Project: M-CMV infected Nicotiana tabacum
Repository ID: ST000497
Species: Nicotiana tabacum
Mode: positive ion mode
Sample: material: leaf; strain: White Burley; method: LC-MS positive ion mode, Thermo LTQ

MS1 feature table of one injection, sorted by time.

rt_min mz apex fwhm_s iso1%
5.55 837.3 5.3e4 3 57
5.55 686.5 2.8e4 2 47
5.55 160.3 2.8e4 5 -
5.55 749.7 1.6e4 8 -
5.55 816.7 1.6e4 8 -
5.55 458.4 1.4e4 4 -
5.55 601.7 5.9e4 6 -
5.55 840.3 2.1e4 4 -
5.55 818.7 1.7e4 3 -
5.55 729.7 1.6e4 5 -
5.55 811.5 1.6e4 8 -
5.55 172.2 1.5e4 3 -
5.55 399.5 1.4e4 2 -
5.56 837.0 6.2e4 3 49
5.56 821.8 2.7e4 9 -
5.56 419.4 2.5e4 3 -
5.56 352.4 2.2e4 3 -
5.56 698.1 2.1e4 2 -
5.56 228.3 1.7e4 3 -
5.56 374.4 1.5e4 4 -
5.57 761.7 4.0e4 6 52
5.57 703.6 4.0e4 3 -
5.57 841.7 1.4e4 5 -
5.57 464.3 1.4e4 3 -
5.57 636.5 1.4e4 7 -
5.57 813.6 1.4e4 3 -
5.57 166.1 1.4e4 4 -
5.57 972.9 1.3e4 5 -
5.57 193.1 1.3e4 5 -
5.57 567.6 1.6e4 6 -
5.57 624.7 1.5e4 3 -
5.57 924.7 1.5e4 4 -
5.58 879.0 2.6e4 5 -
5.58 385.4 1.6e4 2 -
5.58 883.8 1.5e4 5 -
5.58 615.8 1.4e4 7 -
5.59 801.8 5.1e4 3 44
5.59 845.8 4.7e4 4 -
5.59 720.7 2.4e4 2 -
5.59 716.6 2.3e4 6 -
5.59 795.8 1.6e4 4 -
5.59 892.4 1.5e4 2 -
5.59 919.0 1.4e4 4 90
5.59 340.7 1.3e4 3 -
5.60 289.3 6.1e4 2 -
5.60 493.9 4.5e4 2 -
5.60 380.3 4.1e4 5 -
5.60 985.3 1.7e4 1 -
5.60 916.2 1.5e4 3 -
5.60 331.6 5.2e4 2 -
5.60 843.7 5.1e4 4 65
5.60 271.3 4.3e4 2 -
5.60 272.3 2.6e4 2 -
5.60 882.9 2.4e4 3 -
5.60 798.6 2.1e4 4 -
5.60 838.5 1.9e4 5 -
5.60 900.5 1.6e4 11 -
5.61 880.6 6.8e4 5 -
5.61 782.8 6.5e4 2 57
5.61 337.4 6.4e4 3 -
5.61 327.3 5.9e4 2 -
5.61 820.8 5.4e4 2 -
5.61 789.9 4.7e4 4 -
5.61 850.7 4.1e4 3 55
5.61 882.4 3.9e4 4 -
5.61 725.8 3.8e4 2 -
5.61 849.8 3.3e4 9 -
5.61 712.3 3.2e4 2 -
5.61 861.6 3.2e4 3 -
5.61 901.8 3.0e4 9 -
5.61 822.8 2.8e4 9 -
5.61 878.1 2.6e4 4 -
5.61 345.5 2.6e4 2 -
5.61 556.8 2.2e4 4 -
5.61 366.5 2.1e4 2 -
5.61 617.7 2.0e4 4 -
5.61 941.5 2.0e4 4 -
5.61 745.3 1.9e4 5 -
5.61 693.8 1.8e4 4 49
5.61 977.8 1.8e4 4 56
5.61 925.7 1.7e4 4 -
5.61 431.4 1.7e4 4 -
5.61 785.4 1.7e4 4 -
5.61 474.2 1.7e4 2 -
5.61 774.7 1.6e4 3 -
5.61 730.8 1.6e4 4 -
5.61 735.8 1.6e4 4 -
5.61 365.6 1.6e4 4 -
5.61 515.6 1.5e4 3 -
5.61 804.8 1.5e4 4 -
5.61 690.9 1.5e4 6 -
5.61 982.4 1.4e4 4 -
5.61 583.0 1.3e4 3 -
5.61 944.0 1.3e4 3 -
5.62 863.8 5.9e4 2 -
5.62 627.9 5.4e4 1 48
5.62 305.2 5.0e4 2 -
5.62 808.8 4.8e4 2 44
5.62 309.3 4.8e4 2 -
5.62 854.0 4.3e4 3 80
5.62 705.8 4.3e4 3 -
5.62 351.4 3.9e4 2 -
5.62 859.8 3.8e4 4 -
5.62 905.9 3.7e4 9 -
5.62 313.3 3.5e4 2 -
5.62 335.3 3.4e4 2 -
5.62 852.9 3.3e4 3 -
5.62 793.7 3.2e4 3 73
5.62 835.8 3.2e4 2 -
5.62 612.5 2.8e4 5 -
5.62 122.1 2.5e4 3 -
5.62 827.9 2.4e4 5 -
5.62 369.2 2.4e4 3 -
5.62 930.1 2.4e4 3 -
5.62 715.6 2.3e4 4 -
5.62 395.5 2.2e4 4 -
5.62 429.5 2.2e4 4 -
5.62 291.2 2.2e4 2 -
5.62 986.0 2.1e4 3 60
5.62 826.8 2.1e4 3 -
5.62 316.4 2.1e4 4 -
5.62 800.8 2.0e4 5 -
5.62 806.9 2.0e4 3 -
5.62 754.6 1.8e4 4 -
5.62 923.6 1.7e4 9 -
5.62 917.9 1.7e4 3 -
5.62 891.9 1.6e4 4 -
5.62 582.4 1.6e4 3 -
5.62 468.5 1.5e4 5 -
5.62 813.7 1.4e4 3 -
5.62 984.3 1.4e4 3 -
5.62 805.9 1.3e4 3 -
5.62 733.7 1.3e4 6 -
5.63 991.8 6.2e4 3 61
5.63 829.9 4.9e4 2 66
5.63 865.7 3.0e4 3 79
5.63 371.6 2.8e4 4 -
5.63 297.3 2.4e4 2 -
5.63 867.8 2.2e4 4 -
5.63 828.8 2.1e4 8 -
5.63 292.2 5.3e4 2 31
5.63 336.3 4.5e4 2 -
5.63 341.5 2.2e4 7 -
5.63 904.9 1.6e4 3 -
5.64 989.8 1.7e4 10 85
5.65 613.6 4.0e4 3 58
5.65 726.4 3.6e4 2 52
5.65 427.4 3.1e4 3 -
5.66 270.5 6.8e4 1 -
5.66 743.7 5.4e4 3 54
5.66 449.6 3.2e4 3 -
5.66 373.4 2.7e4 2 -
5.66 738.3 1.8e4 3 55
5.67 764.7 1.5e4 3 -
5.67 399.5 1.4e4 10 -
5.68 272.3 3.6e4 6 -
5.68 792.5 5.1e4 3 74
5.68 417.4 4.8e4 2 -
5.68 853.9 3.3e4 2 -
5.68 846.7 2.2e4 6 -
5.68 287.2 1.9e4 6 -
5.68 810.7 1.6e4 7 -
5.68 979.6 1.6e4 3 -
5.69 797.8 6.7e4 3 58
5.69 875.8 5.2e4 11 -
5.69 799.7 3.7e4 7 -
5.69 160.4 2.9e4 9 -
5.69 857.7 2.4e4 6 -
5.69 323.4 2.1e4 4 -
5.69 879.0 1.9e4 3 -
5.69 932.8 1.7e4 5 -
5.69 900.5 1.6e4 6 -
5.69 654.6 1.4e4 2 -
5.69 753.8 1.3e4 4 -
5.70 349.4 4.3e4 3 -
5.70 567.4 3.1e4 1 -
5.70 615.5 2.8e4 3 53
5.70 585.6 2.6e4 2 -
5.70 429.5 2.0e4 3 44
5.70 926.8 1.6e4 3 -
5.70 669.6 1.6e4 3 -
5.70 889.7 1.5e4 15 -
5.70 719.7 1.5e4 5 -
5.70 929.1 1.5e4 9 -
5.70 936.1 1.3e4 4 -
5.71 785.8 7.1e4 3 67
5.71 300.3 6.5e4 2 -
5.71 909.8 5.2e4 8 71
5.71 322.4 3.6e4 2 -
5.71 354.4 2.5e4 3 -
5.71 583.6 2.2e4 4 -
5.71 758.7 2.1e4 6 -
5.71 381.5 1.9e4 3 -
5.71 856.5 1.8e4 2 -
5.71 687.6 1.5e4 3 -
5.71 821.0 1.5e4 3 -
5.71 670.5 1.4e4 4 -
5.71 722.8 4.8e4 6 -
5.71 915.9 4.7e4 4 58
5.71 904.4 4.1e4 8 68
